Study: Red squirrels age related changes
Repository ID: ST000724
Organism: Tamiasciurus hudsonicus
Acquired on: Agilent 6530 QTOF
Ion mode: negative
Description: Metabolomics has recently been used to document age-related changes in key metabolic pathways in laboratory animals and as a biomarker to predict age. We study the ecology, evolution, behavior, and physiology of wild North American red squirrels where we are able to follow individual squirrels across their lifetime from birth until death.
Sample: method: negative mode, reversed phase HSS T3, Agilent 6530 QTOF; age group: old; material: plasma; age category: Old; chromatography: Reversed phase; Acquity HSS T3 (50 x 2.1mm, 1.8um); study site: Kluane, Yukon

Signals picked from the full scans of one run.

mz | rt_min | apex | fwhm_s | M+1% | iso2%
721.433 | 22.66 | 1.4e3 | 12 | - | -
705.372 | 22.67 | 6.6e3 | 3 | - | -
474.173 | 22.67 | 5.6e3 | 5 | 31 | -
987.618 | 22.67 | 3.9e3 | 3 | - | -
652.391 | 22.67 | 1.6e3 | 9 | - | -
967.590 | 22.67 | 1.5e3 | 3 | 77 | -
371.213 | 22.67 | 1.4e3 | 3 | - | -
964.868 | 22.70 | 2.3e3 | 4 | - | -
596.359 | 22.70 | 1.5e3 | 3 | - | -
508.342 | 22.71 | 7.8e3 | 4 | 31 | -
901.585 | 22.71 | 4.3e3 | 3 | - | -
654.313 | 22.71 | 4.0e3 | 5 | - | -
610.375 | 22.71 | 5.1e3 | 3 | - | -
309.206 | 22.71 | 5.0e3 | 2 | - | -
587.508 | 22.71 | 4.0e3 | 2 | - | -
287.222 | 22.71 | 2.9e3 | 2 | - | -
670.393 | 22.71 | 2.7e3 | 5 | 61 | -
414.174 | 22.71 | 2.7e3 | 2 | - | -
790.463 | 22.71 | 2.0e3 | 4 | - | -
766.451 | 22.71 | 1.9e3 | 3 | - | -
494.326 | 22.71 | 1.7e3 | 3 | - | -
868.545 | 22.72 | 4.8e3 | 12 | 52 | -
733.425 | 22.72 | 2.1e3 | 2 | - | -
548.299 | 22.72 | 1.7e3 | 3 | - | -
754.451 | 22.73 | 6.3e3 | 3 | 53 | -
967.627 | 22.73 | 5.4e3 | 2 | - | -
734.424 | 22.73 | 5.2e3 | 3 | - | -
395.222 | 22.73 | 4.4e3 | 3 | - | -
969.635 | 22.73 | 3.5e3 | 3 | - | -
842.515 | 22.73 | 3.0e3 | 3 | - | -
476.185 | 22.73 | 2.3e3 | 4 | - | -
659.504 | 22.73 | 2.3e3 | 2 | - | -
720.432 | 22.73 | 1.9e3 | 3 | - | -
816.474 | 22.73 | 1.6e3 | 3 | - | -
768.459 | 22.73 | 1.3e3 | 4 | - | -
805.483 | 22.73 | 1.3e3 | 3 | - | -
943.628 | 22.74 | 8.4e3 | 2 | 82 | -
299.259 | 22.74 | 7.1e3 | 4 | 23 | -
945.643 | 22.74 | 6.8e3 | 3 | - | -
690.405 | 22.74 | 4.0e3 | 3 | - | -
894.576 | 22.74 | 3.5e3 | 4 | - | -
403.158 | 22.74 | 3.0e3 | 3 | 42 | -
858.518 | 22.74 | 2.9e3 | 7 | - | -
871.575 | 22.74 | 2.8e3 | 3 | - | -
603.437 | 22.74 | 2.3e3 | 3 | - | -
742.440 | 22.74 | 2.3e3 | 9 | - | -
426.302 | 22.74 | 1.6e3 | 3 | - | -
738.465 | 22.74 | 1.2e3 | 19 | - | -
401.290 | 22.75 | 7.5e3 | 3 | 29 | -
429.300 | 22.75 | 5.9e3 | 3 | - | -
361.193 | 22.75 | 3.8e3 | 4 | - | -
433.331 | 22.75 | 3.0e3 | 6 | 32 | -
988.675 | 22.75 | 2.7e3 | 2 | 66 | -
443.293 | 22.75 | 2.2e3 | 3 | - | -
907.663 | 22.75 | 2.2e3 | 3 | - | -
439.338 | 22.75 | 1.3e3 | 4 | - | -
708.648 | 22.75 | 1.3e3 | 12 | - | -
794.469 | 22.75 | 1.3e3 | 4 | - | -
321.176 | 22.76 | 6.3e3 | 5 | 20 | -
466.167 | 22.76 | 5.6e3 | 7 | 42 | -
419.316 | 22.76 | 5.2e3 | 4 | 32 | -
459.296 | 22.76 | 4.0e3 | 4 | 38 | -
725.566 | 22.76 | 3.6e3 | 5 | - | -
436.125 | 22.76 | 3.3e3 | 2 | - | -
431.316 | 22.76 | 3.2e3 | 4 | - | -
134.892 | 22.76 | 2.9e3 | 4 | - | -
101.934 | 22.76 | 2.7e3 | 5 | - | -
680.401 | 22.76 | 2.7e3 | 4 | 58 | 64
134.864 | 22.76 | 2.2e3 | 20 | - | -
714.485 | 22.76 | 2.2e3 | 15 | 61 | -
851.543 | 22.76 | 1.7e3 | 7 | - | -
942.884 | 22.76 | 1.7e3 | 5 | 81 | -
463.300 | 22.76 | 1.7e3 | 3 | - | -
728.424 | 22.76 | 1.6e3 | 4 | - | -
397.222 | 22.76 | 1.3e3 | 7 | - | -
700.403 | 22.76 | 7.8e3 | 4 | 59 | -
415.208 | 22.76 | 7.5e3 | 4 | 27 | -
883.676 | 22.76 | 7.3e3 | 2 | 60 | -
379.271 | 22.76 | 6.1e3 | 10 | 27 | -
383.258 | 22.76 | 5.6e3 | 4 | 27 | -
506.325 | 22.76 | 5.4e3 | 3 | 36 | -
863.543 | 22.76 | 5.1e3 | 8 | - | -
877.653 | 22.76 | 4.3e3 | 3 | - | -
382.263 | 22.76 | 4.1e3 | 3 | - | -
829.607 | 22.76 | 3.3e3 | 3 | - | -
790.517 | 22.76 | 3.0e3 | 4 | 53 | -
990.688 | 22.76 | 3.0e3 | 4 | - | -
387.255 | 22.76 | 2.8e3 | 3 | - | -
640.409 | 22.76 | 2.7e3 | 4 | - | -
442.157 | 22.76 | 2.7e3 | 3 | 35 | -
639.416 | 22.76 | 2.7e3 | 3 | - | -
976.675 | 22.76 | 2.3e3 | 3 | - | -
672.420 | 22.76 | 2.2e3 | 3 | - | -
405.176 | 22.76 | 2.1e3 | 4 | - | -
641.411 | 22.76 | 2.1e3 | 3 | - | -
963.622 | 22.76 | 2.1e3 | 3 | - | -
762.460 | 22.76 | 1.9e3 | 8 | 65 | -
859.524 | 22.76 | 1.8e3 | 3 | - | -
456.143 | 22.76 | 1.7e3 | 4 | - | -
597.162 | 22.76 | 1.5e3 | 4 | - | -
493.350 | 22.76 | 1.3e3 | 4 | - | -
698.619 | 22.76 | 1.3e3 | 7 | - | -
994.656 | 22.76 | 1.3e3 | 2 | - | -
684.420 | 22.77 | 3.7e3 | 5 | - | -
491.340 | 22.77 | 3.0e3 | 6 | 32 | -
409.190 | 22.77 | 2.9e3 | 4 | - | -
658.394 | 22.77 | 2.6e3 | 4 | - | -
730.427 | 22.77 | 2.6e3 | 4 | 57 | -
659.399 | 22.77 | 2.5e3 | 4 | 68 | -
786.483 | 22.77 | 1.9e3 | 4 | - | -
808.461 | 22.77 | 1.8e3 | 3 | - | -
584.353 | 22.77 | 1.7e3 | 4 | - | -
806.498 | 22.77 | 1.7e3 | 7 | - | -
424.155 | 22.77 | 1.5e3 | 4 | - | -
747.459 | 22.77 | 1.4e3 | 7 | - | -
469.275 | 22.77 | 1.4e3 | 5 | - | -
878.573 | 22.78 | 7.3e3 | 6 | 57 | -
694.429 | 22.78 | 7.0e3 | 4 | 47 | 27
746.439 | 22.78 | 2.8e3 | 3 | - | -
726.570 | 22.78 | 2.0e3 | 5 | - | -
741.409 | 22.78 | 1.8e3 | 5 | - | -
768.447 | 22.78 | 1.3e3 | 2 | - | -
752.448 | 22.79 | 2.0e3 | 5 | - | -
679.434 | 22.79 | 1.7e3 | 3 | - | -
818.493 | 22.79 | 1.6e3 | 5 | - | -
804.492 | 22.80 | 4.9e3 | 4 | 55 | -
268.235 | 22.80 | 2.9e3 | 4 | - | -
780.467 | 22.80 | 2.0e3 | 5 | 49 | 72
778.485 | 22.80 | 1.9e3 | 6 | - | -
394.182 | 22.80 | 1.9e3 | 6 | - | -
906.545 | 22.81 | 5.7e3 | 9 | 47 | -
427.165 | 22.81 | 4.9e3 | 5 | - | -
674.423 | 22.81 | 4.3e3 | 4 | 67 | -
335.221 | 22.81 | 3.7e3 | 4 | - | -
429.163 | 22.81 | 2.4e3 | 4 | - | -
834.530 | 22.81 | 2.3e3 | 6 | 59 | -
930.542 | 22.81 | 2.1e3 | 8 | 59 | -
968.565 | 22.81 | 2.0e3 | 3 | - | -
417.140 | 22.81 | 1.9e3 | 3 | - | -
630.391 | 22.81 | 1.8e3 | 6 | - | -
954.558 | 22.81 | 1.5e3 | 5 | 58 | -
912.540 | 22.81 | 1.3e3 | 7 | - | -
744.450 | 22.81 | 4.9e3 | 10 | 46 | -
922.552 | 22.81 | 4.7e3 | 5 | 51 | -
726.453 | 22.81 | 3.0e3 | 5 | - | -
860.514 | 22.81 | 3.0e3 | 15 | - | -
756.452 | 22.81 | 2.3e3 | 9 | 59 | -
909.555 | 22.81 | 2.2e3 | 11 | - | -
599.508 | 22.81 | 2.1e3 | 4 | 44 | -
614.522 | 22.81 | 1.9e3 | 3 | - | -
889.543 | 22.81 | 1.9e3 | 9 | - | -
809.487 | 22.81 | 1.3e3 | 4 | - | -
580.368 | 22.81 | 1.2e3 | 4 | - | -
696.415 | 22.82 | 6.6e3 | 3 | - | -
740.476 | 22.82 | 6.5e3 | 4 | - | -
708.433 | 22.82 | 5.4e3 | 4 | 44 | -
900.552 | 22.82 | 4.6e3 | 5 | 54 | -
408.162 | 22.82 | 4.1e3 | 4 | - | -
730.440 | 22.82 | 2.9e3 | 4 | 56 | -
552.368 | 22.82 | 2.8e3 | 3 | 38 | -
966.559 | 22.82 | 2.7e3 | 9 | - | -
440.188 | 22.82 | 2.5e3 | 4 | 36 | -
941.543 | 22.82 | 2.3e3 | 6 | - | -
451.341 | 22.82 | 2.2e3 | 4 | - | -
852.537 | 22.82 | 1.8e3 | 3 | - | -
959.553 | 22.82 | 1.3e3 | 4 | - | -
735.436 | 22.83 | 2.9e3 | 5 | - | -
923.549 | 22.83 | 2.6e3 | 3 | - | -
788.498 | 22.83 | 2.5e3 | 7 | 63 | -
748.467 | 22.83 | 2.1e3 | 2 | - | -
938.566 | 22.83 | 2.0e3 | 12 | 50 | -
760.441 | 22.83 | 1.8e3 | 8 | - | -
728.440 | 22.83 | 1.8e3 | 9 | 47 | -
974.549 | 22.83 | 1.7e3 | 5 | - | -
604.363 | 22.83 | 1.7e3 | 5 | - | -
964.555 | 22.83 | 1.6e3 | 3 | - | -
706.433 | 22.83 | 1.5e3 | 5 | - | -
764.476 | 22.83 | 1.5e3 | 4 | - | -
882.556 | 22.84 | 5.4e3 | 6 | 49 | -
904.547 | 22.84 | 4.0e3 | 11 | 53 | -
948.552 | 22.84 | 4.0e3 | 7 | 56 | -
650.400 | 22.84 | 2.4e3 | 3 | - | -
884.541 | 22.84 | 2.2e3 | 6 | - | -
794.485 | 22.84 | 2.1e3 | 5 | 62 | -
808.486 | 22.84 | 1.9e3 | 5 | - | -
129.937 | 22.84 | 1.9e3 | 2 | - | -
960.559 | 22.84 | 1.8e3 | 6 | 59 | -
758.454 | 22.84 | 1.8e3 | 8 | 48 | -
704.442 | 22.84 | 1.6e3 | 5 | - | -
397.230 | 22.84 | 1.6e3 | 2 | - | -
840.508 | 22.84 | 1.5e3 | 11 | 61 | -
584.385 | 22.84 | 1.4e3 | 2 | - | -
956.539 | 22.84 | 1.3e3 | 4 | - | -
415.323 | 22.84 | 1.3e3 | 4 | - | -
299.258 | 22.85 | 5.0e3 | 3 | - | -
940.535 | 22.85 | 4.6e3 | 11 | - | -
942.546 | 22.85 | 3.3e3 | 10 | - | -
924.546 | 22.85 | 3.1e3 | 20 | 60 | -
849.529 | 22.85 | 3.0e3 | 6 | - | -
914.544 | 22.85 | 2.8e3 | 22 | 64 | -
899.547 | 22.85 | 2.5e3 | 3 | - | -
958.542 | 22.85 | 2.5e3 | 5 | - | -
786.469 | 22.85 | 2.2e3 | 3 | - | -
944.554 | 22.85 | 1.7e3 | 4 | - | -
146.924 | 22.85 | 1.5e3 | 4 | - | -
928.555 | 22.85 | 1.5e3 | 9 | - | -
768.472 | 22.85 | 1.5e3 | 3 | - | -
927.555 | 22.85 | 1.4e3 | 8 | - | -
798.487 | 22.85 | 1.3e3 | 5 | - | -
492.361 | 22.85 | 1.2e3 | 5 | - | -
880.530 | 22.86 | 3.6e3 | 4 | - | -
662.419 | 22.86 | 2.8e3 | 4 | - | -
796.497 | 22.86 | 1.3e3 | 5 | - | -
846.517 | 22.86 | 6.5e3 | 19 | 51 | -
844.509 | 22.86 | 5.4e3 | 15 | 56 | -
405.163 | 22.86 | 2.4e3 | 2 | - | -
756.463 | 22.86 | 2.3e3 | 2 | - | -
684.442 | 22.86 | 2.3e3 | 4 | 66 | -
802.491 | 22.86 | 2.2e3 | 11 | 57 | -
283.263 | 22.86 | 1.9e3 | 6 | - | -
754.488 | 22.87 | 8.0e3 | 4 | 44 | -
525.379 | 22.87 | 5.8e3 | 4 | 33 | -
875.548 | 22.87 | 5.2e3 | 13 | - | -
745.462 | 22.87 | 2.3e3 | 5 | - | -
557.455 | 22.87 | 2.2e3 | 4 | - | -
618.397 | 22.87 | 1.5e3 | 5 | - | -
822.500 | 22.87 | 1.5e3 | 8 | - | -
788.974 | 22.87 | 1.3e3 | 3 | - | -
374.133 | 22.88 | 8.1e3 | 3 | - | -
735.614 | 22.88 | 7.2e3 | 3 | 49 | -
495.369 | 22.88 | 6.4e3 | 4 | 36 | -
811.675 | 22.88 | 5.7e3 | 3 | 55 | -
722.449 | 22.88 | 5.0e3 | 5 | 44 | 36
315.191 | 22.88 | 4.7e3 | 3 | - | -
554.382 | 22.88 | 4.5e3 | 4 | 42 | -
663.417 | 22.88 | 3.7e3 | 5 | 50 | -
636.426 | 22.88 | 3.3e3 | 4 | - | -
341.228 | 22.88 | 3.1e3 | 2 | - | -
385.191 | 22.88 | 3.1e3 | 3 | - | -
418.160 | 22.88 | 3.1e3 | 3 | - | -
689.436 | 22.88 | 3.0e3 | 4 | - | -
531.347 | 22.88 | 3.0e3 | 3 | - | -
376.131 | 22.88 | 2.9e3 | 3 | - | -
758.414 | 22.88 | 2.9e3 | 2 | - | -
805.658 | 22.88 | 2.7e3 | 3 | - | -
982.608 | 22.88 | 2.6e3 | 2 | - | -
701.593 | 22.88 | 2.1e3 | 4 | 69 | -
642.415 | 22.88 | 2.1e3 | 3 | 49 | -
610.399 | 22.88 | 2.0e3 | 3 | - | -
706.421 | 22.88 | 1.9e3 | 3 | 63 | -
637.520 | 22.88 | 1.9e3 | 3 | - | -
617.399 | 22.88 | 1.5e3 | 4 | - | -
852.638 | 22.88 | 1.5e3 | 3 | - | -
632.391 | 22.88 | 1.4e3 | 4 | - | -
373.236 | 22.89 | 8.3e3 | 3 | 28 | -
583.471 | 22.89 | 7.2e3 | 3 | 38 | -
873.639 | 22.89 | 7.1e3 | 3 | - | -
442.168 | 22.89 | 6.6e3 | 4 | 35 | -
341.305 | 22.89 | 5.7e3 | 4 | 27 | -
365.226 | 22.89 | 5.6e3 | 2 | - | -
419.351 | 22.89 | 5.1e3 | 4 | 38 | -
864.533 | 22.89 | 5.1e3 | 14 | 47 | -
644.406 | 22.89 | 4.2e3 | 4 | 47 | -
688.435 | 22.89 | 3.9e3 | 3 | - | -
669.427 | 22.89 | 3.3e3 | 3 | 58 | -
651.532 | 22.89 | 3.3e3 | 4 | 65 | -
624.435 | 22.89 | 3.0e3 | 4 | - | -
784.479 | 22.89 | 3.0e3 | 8 | 57 | -
668.412 | 22.89 | 2.8e3 | 2 | - | -
788.510 | 22.89 | 2.5e3 | 15 | - | -
493.338 | 22.89 | 2.4e3 | 3 | - | -
591.426 | 22.89 | 2.2e3 | 4 | - | -
483.297 | 22.89 | 2.1e3 | 7 | - | -
964.715 | 22.89 | 2.0e3 | 3 | - | -
611.401 | 22.89 | 1.9e3 | 3 | - | -
770.471 | 22.89 | 1.8e3 | 12 | 62 | 68
628.401 | 22.89 | 1.7e3 | 3 | - | -
573.173 | 22.89 | 1.7e3 | 5 | - | -
969.624 | 22.89 | 1.6e3 | 3 | - | -
796.514 | 22.89 | 1.5e3 | 3 | - | -
665.425 | 22.89 | 1.4e3 | 5 | - | -
676.430 | 22.89 | 1.3e3 | 3 | - | -
828.507 | 22.90 | 5.9e3 | 15 | 48 | -
942.686 | 22.90 | 4.5e3 | 3 | 58 | -
712.447 | 22.90 | 3.7e3 | 4 | 72 | -
791.528 | 22.90 | 2.3e3 | 4 | - | -
155.071 | 22.90 | 2.1e3 | 4 | - | -
702.438 | 22.90 | 1.5e3 | 9 | - | -
686.441 | 22.90 | 1.4e3 | 3 | - | -
459.203 | 22.90 | 1.4e3 | 4 | - | -
800.475 | 22.90 | 1.4e3 | 13 | - | -
437.327 | 22.91 | 3.9e3 | 4 | - | -
786.491 | 22.91 | 2.6e3 | 6 | - | -
736.445 | 22.91 | 2.5e3 | 8 | 60 | -
921.728 | 22.91 | 1.5e3 | 3 | - | -
838.529 | 22.91 | 1.5e3 | 5 | - | -
407.316 | 22.91 | 3.2e3 | 7 | - | -
937.589 | 22.91 | 2.3e3 | 6 | - | -
370.185 | 22.91 | 1.9e3 | 5 | - | -
912.560 | 22.91 | 1.6e3 | 9 | 63 | -
393.139 | 22.91 | 1.4e3 | 5 | - | -
916.559 | 22.92 | 8.3e3 | 5 | 48 | -
870.556 | 22.92 | 8.2e3 | 3 | 54 | -
792.536 | 22.92 | 6.8e3 | 5 | 50 | -
403.164 | 22.92 | 5.2e3 | 5 | - | -
892.567 | 22.92 | 5.2e3 | 5 | 50 | -
948.575 | 22.92 | 4.9e3 | 3 | 51 | -
908.552 | 22.92 | 3.9e3 | 9 | 53 | 64
921.586 | 22.92 | 3.7e3 | 5 | - | -
384.162 | 22.92 | 3.6e3 | 4 | - | -
922.567 | 22.92 | 2.7e3 | 12 | - | -
964.571 | 22.92 | 2.0e3 | 4 | 61 | -
889.557 | 22.92 | 1.9e3 | 20 | - | -
794.520 | 22.92 | 1.9e3 | 5 | - | -
960.572 | 22.92 | 1.5e3 | 5 | - | -
958.543 | 22.92 | 1.4e3 | 10 | - | -
898.550 | 22.93 | 6.9e3 | 7 | 54 | -
734.459 | 22.93 | 4.2e3 | 4 | 50 | -
888.540 | 22.93 | 4.1e3 | 19 | - | -
941.542 | 22.93 | 1.6e3 | 9 | - | -
962.576 | 22.93 | 1.4e3 | 4 | - | -
664.436 | 22.94 | 5.8e3 | 2 | - | -
860.541 | 22.95 | 3.4e3 | 9 | - | -
820.530 | 22.95 | 1.4e3 | 6 | - | -
597.360 | 22.96 | 7.2e3 | 7 | 34 | 37
595.345 | 22.96 | 6.5e3 | 4 | - | -
843.635 | 22.96 | 5.2e3 | 3 | 64 | -
613.521 | 22.96 | 4.5e3 | 3 | 54 | 60
179.056 | 22.96 | 3.0e3 | 5 | - | -
447.346 | 22.96 | 2.1e3 | 4 | - | -
969.668 | 22.96 | 2.0e3 | 3 | - | -
710.460 | 22.96 | 1.6e3 | 6 | - | -
493.357 | 22.96 | 1.4e3 | 3 | - | -
711.472 | 22.96 | 1.4e3 | 5 | - | -
889.721 | 22.96 | 7.9e3 | 4 | 65 | 26
417.223 | 22.96 | 7.7e3 | 4 | 25 | -
468.182 | 22.96 | 7.3e3 | 5 | - | -
810.480 | 22.96 | 6.5e3 | 4 | 61 | -
461.313 | 22.96 | 4.4e3 | 4 | 31 | 28
883.704 | 22.96 | 4.4e3 | 4 | 65 | -
444.172 | 22.96 | 4.0e3 | 4 | - | -
473.362 | 22.96 | 4.0e3 | 3 | 32 | -
605.376 | 22.96 | 4.0e3 | 4 | 39 | -
337.151 | 22.96 | 3.9e3 | 5 | 26 | -
305.179 | 22.96 | 3.6e3 | 4 | - | -
438.140 | 22.96 | 3.5e3 | 2 | - | -
662.427 | 22.96 | 3.4e3 | 4 | 68 | -
688.457 | 22.96 | 3.4e3 | 4 | - | -
940.680 | 22.96 | 3.3e3 | 4 | 71 | -
826.497 | 22.96 | 3.3e3 | 13 | - | -
951.688 | 22.96 | 3.2e3 | 4 | 68 | -
930.692 | 22.96 | 3.2e3 | 4 | - | -
134.893 | 22.96 | 3.2e3 | 4 | - | -
748.460 | 22.96 | 3.1e3 | 7 | 60 | 57
684.419 | 22.96 | 3.0e3 | 3 | - | -
644.434 | 22.96 | 2.9e3 | 4 | 66 | -
694.446 | 22.96 | 2.8e3 | 4 | 47 | -
676.463 | 22.96 | 2.8e3 | 5 | 70 | -
655.404 | 22.96 | 2.6e3 | 3 | 49 | 66
458.160 | 22.96 | 2.4e3 | 3 | - | -
680.440 | 22.96 | 2.4e3 | 4 | 54 | -
833.545 | 22.96 | 2.2e3 | 3 | - | -
721.462 | 22.96 | 2.2e3 | 6 | 69 | -
599.176 | 22.96 | 1.9e3 | 3 | - | -
759.467 | 22.96 | 1.8e3 | 2 | - | -
643.444 | 22.96 | 1.7e3 | 3 | - | -
379.178 | 22.96 | 1.7e3 | 3 | - | -
791.505 | 22.96 | 1.7e3 | 2 | - | -
686.421 | 22.96 | 1.6e3 | 4 | - | -
712.465 | 22.96 | 1.5e3 | 7 | - | -
682.428 | 22.96 | 1.4e3 | 3 | - | -
716.452 | 22.96 | 1.4e3 | 6 | - | -
452.209 | 22.96 | 1.3e3 | 7 | - | -
775.539 | 22.96 | 1.3e3 | 6 | - | -
994.725 | 22.97 | 4.6e3 | 4 | 72 | 36
905.821 | 22.97 | 3.8e3 | 3 | 55 | -
727.608 | 22.97 | 3.4e3 | 4 | 53 | -
321.199 | 22.97 | 2.9e3 | 5 | - | -
790.521 | 22.97 | 2.5e3 | 5 | - | -
957.710 | 22.97 | 2.1e3 | 4 | 73 | -
818.523 | 22.97 | 2.1e3 | 6 | - | -
845.529 | 22.97 | 2.0e3 | 8 | - | -
407.194 | 22.97 | 2.0e3 | 4 | - | -
426.175 | 22.97 | 1.8e3 | 3 | - | -
806.522 | 22.97 | 1.3e3 | 9 | - | -
670.420 | 22.97 | 1.3e3 | 3 | - | -
685.431 | 22.97 | 1.2e3 | 4 | - | -
659.549 | 22.98 | 3.5e3 | 3 | - | -
669.576 | 22.98 | 3.2e3 | 3 | - | -
396.198 | 22.98 | 2.4e3 | 6 | - | -
768.480 | 22.98 | 2.4e3 | 7 | 60 | -
762.475 | 22.98 | 1.5e3 | 13 | - | -
746.482 | 22.98 | 1.3e3 | 4 | - | -
596.387 | 22.99 | 3.9e3 | 3 | - | -
842.512 | 22.99 | 3.0e3 | 19 | - | -
411.203 | 22.99 | 2.9e3 | 4 | 28 | -
908.544 | 23.00 | 3.0e3 | 2 | - | -
776.538 | 23.01 | 2.0e3 | 9 | - | -
399.250 | 23.01 | 1.6e3 | 3 | - | -
740.491 | 23.01 | 1.6e3 | 2 | - | -
